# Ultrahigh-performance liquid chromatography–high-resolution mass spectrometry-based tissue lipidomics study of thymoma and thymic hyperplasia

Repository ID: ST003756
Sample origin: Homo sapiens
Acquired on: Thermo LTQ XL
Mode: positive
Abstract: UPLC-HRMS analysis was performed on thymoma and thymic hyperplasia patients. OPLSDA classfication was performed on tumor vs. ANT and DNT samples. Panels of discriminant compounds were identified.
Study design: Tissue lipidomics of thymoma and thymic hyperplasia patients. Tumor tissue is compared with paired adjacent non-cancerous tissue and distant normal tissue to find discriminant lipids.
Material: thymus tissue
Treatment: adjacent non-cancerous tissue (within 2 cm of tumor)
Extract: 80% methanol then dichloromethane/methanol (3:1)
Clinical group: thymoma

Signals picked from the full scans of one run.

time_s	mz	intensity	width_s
98	294.981	4.2e3	17
98	414.356	3.1e3	7
98	146.173	3.0e3	35
99	603.424	2.9e4	7
99	594.411	7.1e3	9
99	1188.815	6.4e3	9
99	851.580	6.3e3	18
99	198.702	2.8e3	15
100	324.216	1.8e4	18
100	194.060	5.3e3	172
100	568.475	4.6e3	7
100	792.575	3.8e3	8
100	495.374	3.1e3	9
102	500.465	3.0e4	8
102	637.466	2.1e4	8
102	486.392	2.1e4	5
102	544.455	5.3e3	18
102	794.551	4.4e3	10
103	788.542	7.7e4	10
103	167.012	6.2e4	91
103	470.361	5.3e4	5
103	425.304	2.3e4	8
103	171.991	5.0e3	31
103	450.377	4.6e3	9
103	875.580	3.4e3	24
103	832.530	3.4e3	14
103	151.061	3.1e3	22
104	615.453	2.4e4	7
104	581.411	2.1e4	7
104	441.335	8.7e3	7
104	423.324	6.3e3	5
104	565.564	3.5e3	8
104	231.970	3.3e3	32
104	508.434	2.8e3	7
105	447.324	1.3e4	8
105	1144.790	8.1e3	9
105	583.427	7.7e3	8
105	387.267	5.1e3	7
105	461.188	4.8e3	8
105	540.423	3.9e3	9
105	1148.821	3.7e3	9
105	792.536	3.5e3	10
105	368.246	2.8e3	5
106	593.440	1.9e4	8
106	816.571	1.3e4	13
106	301.321	1.1e4	5
106	329.352	3.7e3	9
106	627.470	3.1e3	9
106	524.450	3.0e3	7
106	608.425	3.0e3	8
107	273.493	4.2e3	20
107	460.319	4.2e3	9
107	1168.847	3.9e3	7
108	327.336	1.9e4	8
109	619.612	6.2e4	7
109	473.339	5.3e3	7
109	1124.822	4.4e3	7
109	550.444	4.0e3	8
109	413.282	3.9e3	4
109	487.204	3.2e3	7
110	571.427	1.7e4	8
110	355.367	1.3e4	9
110	1100.763	1.2e4	8
110	561.414	7.0e3	8
110	556.168	3.5e3	5
110	480.423	3.0e3	7
110	486.335	3.0e3	8
111	559.398	1.2e4	9
111	196.822	6.4e3	5
111	1104.793	5.8e3	7
111	464.371	2.9e3	11
112	115.122	4.1e4	45
112	549.414	1.5e4	9
112	1080.793	3.6e3	10
112	131.117	3.4e3	93
114	459.413	6.6e3	8
115	381.383	4.4e4	5
116	671.643	4.5e4	5
116	645.627	2.8e4	7
116	527.401	1.3e4	8
116	196.824	6.3e3	21
116	537.383	3.6e3	9
117	353.352	2.4e4	8
117	367.335	1.7e4	7
117	1036.767	6.7e3	9
117	429.290	3.5e3	19
117	416.372	2.8e3	9
118	1056.737	1.7e4	9
118	475.282	8.3e3	11
118	358.307	4.4e3	5
118	790.539	2.9e3	12
119	832.567	1.7e4	33
119	814.556	1.5e4	10
119	1060.768	8.7e3	9
119	801.573	7.2e3	8
119	826.533	4.8e3	10
119	236.167	3.9e3	10
119	476.373	2.9e3	13
119	122.080	2.9e3	15
119	371.314	2.8e3	7
120	489.335	4.9e4	10
120	747.590	3.7e4	5
120	376.341	3.3e4	9
120	443.266	2.2e4	10
120	381.296	1.5e4	5
120	741.637	1.5e4	9
120	763.562	1.2e4	7
120	122.096	9.6e3	108
120	992.742	9.4e3	7
120	505.387	7.7e3	10
120	746.592	6.7e3	7
120	857.549	6.3e3	10
120	809.565	5.5e3	8
120	850.614	5.4e3	25
120	359.314	5.3e3	8
120	401.340	4.4e3	7
120	825.531	4.2e3	7
120	341.304	4.2e3	8
120	605.303	4.1e3	13
120	473.303	3.9e3	13
120	739.602	3.8e3	4
120	760.644	3.3e3	8
120	1170.854	3.2e3	4
120	840.572	3.1e3	11
120	539.400	2.8e3	12
121	856.567	5.3e3	22
121	879.530	3.2e3	10
121	430.368	2.9e3	9
122	769.669	2.6e4	10
122	368.424	1.6e4	9
122	563.256	1.4e4	12
122	830.551	6.3e3	12
122	497.264	6.3e3	12
122	788.675	5.6e3	10
122	859.586	3.1e3	24
122	404.372	3.1e3	10
122	392.371	2.9e3	6
123	483.374	6.8e3	8
123	792.572	3.6e3	20
123	114.110	2.9e3	16
125	948.716	9.3e3	8
125	504.404	8.9e3	10
125	506.418	7.7e3	9
125	478.387	7.0e3	8
126	1012.711	1.7e4	10
127	1016.742	1.3e4	9
129	104.070	2.9e4	470
129	904.689	1.0e4	9
130	240.180	1.1e4	46
130	184.180	6.8e3	44
130	113.070	5.9e3	47
130	848.597	2.9e3	11
132	860.663	1.0e4	8
132	196.820	5.7e3	19
134	231.970	2.8e3	50
135	968.685	1.7e4	9
135	622.441	1.2e4	9
135	172.133	8.4e3	57
135	196.154	7.4e3	41
136	113.107	5.8e4	58
136	431.177	3.2e3	6
136	172.096	2.8e3	61
137	130.086	1.9e4	66
137	972.716	1.6e4	8
137	816.637	9.2e3	9
137	134.986	8.8e3	51
137	123.091	5.0e3	49
137	378.999	3.8e3	45
137	854.564	3.7e3	19
138	126.054	1.1e4	64
139	111.091	4.0e4	52
139	382.285	7.6e3	9
139	284.206	5.4e3	48
139	196.818	5.0e3	6
141	139.050	4.9e3	35
141	758.218	3.5e3	76
142	136.061	8.5e3	48
142	660.423	7.3e3	14
142	504.358	6.9e3	8
142	534.368	5.0e3	8
143	772.611	7.9e3	10
143	632.392	6.3e3	10
143	776.578	3.2e3	10
144	924.658	9.4e3	10
144	221.060	9.1e3	47
145	250.956	5.7e4	89
145	702.210	3.6e3	9
146	307.054	2.9e3	48
147	141.113	1.6e4	46
147	928.690	1.4e4	10
147	259.965	3.5e3	47
149	114.065	6.4e3	63
149	157.133	4.9e3	22
149	325.219	3.9e3	44
149	531.348	3.8e3	62
149	156.149	2.9e3	38
150	113.107	5.6e4	13
150	728.585	9.1e3	9
150	932.579	7.4e3	26
150	111.055	4.4e3	47
150	948.574	3.0e3	28
151	112.075	6.8e3	54
151	196.815	5.3e3	9
151	684.433	3.5e3	14
151	115.086	2.9e3	7
152	410.372	4.2e3	9
152	218.211	3.4e3	41
153	145.169	6.5e4	14
153	111.091	3.9e4	6
153	265.008	1.2e4	49
153	109.075	7.4e3	54
154	195.122	2.9e4	22
154	103.122	2.3e4	51
154	684.559	1.0e4	8
154	114.091	8.0e3	75
156	420.358	4.1e3	12
156	356.939	3.6e3	46
157	788.541	1.5e4	14
157	294.981	7.0e3	44
157	852.548	6.6e3	15
157	880.631	6.0e3	10
158	528.496	3.7e4	9
158	116.143	3.2e4	91
158	324.216	2.6e4	44
158	150.112	6.5e3	37
158	194.117	5.1e3	76
159	174.160	7.6e4	6
159	884.664	1.4e4	9
159	430.406	5.3e3	31
159	144.981	3.7e3	42
159	184.073	2.9e3	50
160	267.982	1.5e4	54
160	464.372	9.3e3	19
160	384.934	9.0e3	44
160	853.551	3.3e3	18
161	640.533	9.4e3	8
162	429.404	3.5e4	36
162	516.424	1.7e4	10
162	139.122	1.6e4	50
162	240.268	1.1e4	9
162	241.252	4.5e3	9
162	283.299	4.2e3	9
162	445.366	3.9e3	14
162	930.563	3.3e3	22
164	756.550	3.9e3	8
164	465.374	3.0e3	16
165	530.345	1.3e4	52
166	479.491	7.9e3	9
166	544.455	6.0e3	45
167	145.169	7.5e4	17
167	115.122	4.9e4	44
167	121.122	4.8e4	28
167	111.091	4.3e4	29
167	834.583	2.8e4	19
167	116.106	1.4e4	48
167	143.154	1.2e4	46
167	382.285	6.3e3	6
168	596.507	8.6e3	9
169	840.636	6.1e3	13
169	488.392	3.8e3	24
172	792.576	3.1e3	8
173	198.708	4.3e3	9
174	454.309	4.7e3	13
174	774.545	4.1e3	16
174	792.645	4.1e3	6
175	360.323	6.2e4	5
175	649.659	2.6e4	8
175	500.423	1.1e4	12
175	1029.907	8.8e3	6
175	168.921	6.4e3	10
175	312.325	5.9e3	8
175	198.704	5.7e3	11
175	273.493	5.3e3	38
175	419.314	4.8e3	14
175	560.294	4.6e3	14
175	799.565	3.6e3	17
175	169.172	3.2e3	9
176	735.653	3.4e4	7
176	514.366	3.2e4	13
176	697.655	2.2e4	7
176	777.699	1.6e4	7
176	552.481	6.1e3	9
176	466.306	5.8e3	9
176	763.647	5.3e3	8
176	339.334	4.7e3	10
176	759.625	3.7e3	8
176	656.276	3.6e3	10
176	458.376	3.3e3	13
177	675.701	3.0e4	8
177	338.350	2.1e4	9
177	675.632	1.3e4	8
177	338.356	1.1e4	10
177	422.292	9.7e3	13
177	196.820	8.8e3	6
177	494.301	8.7e3	10
177	484.486	8.4e3	9
177	338.326	8.0e3	10
177	338.360	7.9e3	9
177	791.642	6.8e3	7
177	675.605	6.5e3	8
177	925.621	6.1e3	10
177	484.496	4.1e3	14
177	198.699	4.1e3	8
177	610.270	3.9e3	13
177	675.559	3.8e3	7
177	484.443	3.3e3	14
177	522.295	3.1e3	13
177	484.504	2.9e3	7
178	357.374	4.7e3	8
178	897.625	4.1e3	9
178	338.372	3.8e3	5
178	429.312	3.4e3	7
178	355.378	3.0e3	9
178	314.268	3.0e3	19
178	501.426	2.8e3	15
179	588.288	1.5e4	13
179	819.591	1.3e4	22
179	528.418	9.6e3	14
179	196.817	8.7e3	7
179	798.560	7.1e3	14
179	198.702	4.7e3	8
179	508.353	3.9e3	9
179	338.309	3.3e3	10
179	965.947	3.1e3	6
180	121.122	5.8e4	14
180	486.371	3.8e3	14
180	498.334	3.3e3	13
182	198.712	3.4e3	16
183	818.588	2.8e4	24
184	115.122	4.6e4	16
184	508.455	5.4e3	8
184	474.392	3.2e3	10
185	774.563	5.3e4	10
185	246.242	3.6e3	61
186	130.158	3.3e4	255
186	796.611	6.2e3	10
186	218.060	3.5e3	148
190	800.576	5.0e3	22
190	144.981	3.5e3	24
190	284.206	3.5e3	34
191	121.122	4.9e4	8
192	427.424	9.4e3	8
192	350.340	6.9e3	9
192	670.465	5.6e3	13
192	932.580	4.2e3	16
193	464.429	4.0e3	8
194	115.122	4.7e4	12
194	468.475	8.3e3	10
196	816.573	3.3e4	10
196	774.525	2.8e3	33
197	174.160	7.5e4	6
197	113.107	5.5e4	17
198	698.496	6.0e3	12
199	536.501	5.3e3	13
200	888.554	3.4e3	13
201	184.180	7.3e3	65
204	488.393	7.4e4	9
204	145.169	6.7e4	12
204	776.577	1.4e4	13
204	433.366	5.4e3	10
204	752.585	3.3e3	8
205	121.122	5.2e4	20
205	434.374	2.9e4	10
205	415.355	1.1e4	8
205	433.365	4.9e3	10
205	547.517	4.3e3	9
205	610.585	3.0e3	8
206	174.160	7.7e4	14
206	114.110	3.7e3	6
207	798.561	8.3e3	20
207	520.433	4.2e3	12
208	600.553	3.9e3	13
208	951.303	3.4e3	6
211	146.173	3.6e3	12
211	143.081	2.9e3	27
214	462.393	6.9e4	9
214	417.335	1.6e4	10
214	652.512	3.4e3	9
215	115.122	4.9e4	14
215	133.105	3.8e3	59
215	965.978	3.2e3	7
216	612.161	5.3e3	12
216	196.814	5.1e3	9
216	370.294	3.2e3	20
216	508.433	2.9e3	13
217	141.138	5.6e3	82
220	536.486	3.1e3	7
221	112.050	3.5e3	14
221	127.086	2.8e3	39
222	113.107	5.9e4	17
222	121.122	5.2e4	17
222	117.138	4.4e4	87
222	139.122	1.7e4	147
222	498.486	1.0e4	9
222	196.154	7.2e3	64
222	196.809	5.4e3	6
222	184.073	3.0e3	41
222	552.194	2.9e3	9
222	185.164	2.8e3	68
223	556.528	6.3e4	8
